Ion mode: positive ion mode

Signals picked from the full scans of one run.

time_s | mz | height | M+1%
1036 | 528.542 | 2.9e1 | -
1036 | 1110.725 | 1.3e1 | -
1037 | 623.632 | 5.8e1 | -
1037 | 681.492 | 5.0e1 | -
1037 | 558.490 | 4.7e1 | -
1037 | 619.444 | 3.9e1 | -
1037 | 688.444 | 3.5e1 | -
1037 | 938.755 | 3.2e1 | -
1037 | 326.879 | 1.8e1 | -
1037 | 1075.714 | 1.7e1 | -
1037 | 628.564 | 5.6e1 | -
1037 | 615.555 | 4.8e1 | -
1037 | 549.511 | 4.4e1 | -
1037 | 482.457 | 4.1e1 | -
1037 | 401.296 | 1.3e1 | -
1038 | 678.672 | 6.9e1 | -
1038 | 591.564 | 6.3e1 | -
1038 | 720.724 | 3.2e1 | -
1038 | 537.913 | 2.7e1 | -
1038 | 774.783 | 1.8e1 | -
1038 | 436.370 | 1.6e1 | -
1038 | 542.438 | 1.4e1 | -
1038 | 554.562 | 7.1e1 | -
1038 | 704.689 | 5.0e1 | -
1038 | 675.658 | 3.6e1 | -
1038 | 809.858 | 2.5e1 | -
1038 | 464.422 | 2.2e1 | -
1038 | 666.806 | 2.1e1 | -
1038 | 599.615 | 1.5e1 | -
1039 | 642.589 | 6.2e1 | -
1039 | 637.630 | 5.9e1 | -
1039 | 546.497 | 5.1e1 | -
1039 | 569.576 | 4.7e1 | -
1039 | 734.767 | 4.2e1 | -
1039 | 625.653 | 3.9e1 | -
1039 | 484.486 | 2.6e1 | -
1039 | 468.455 | 2.2e1 | -
1039 | 600.534 | 5.9e1 | -
1039 | 603.552 | 5.4e1 | -
1039 | 399.316 | 5.0e1 | -
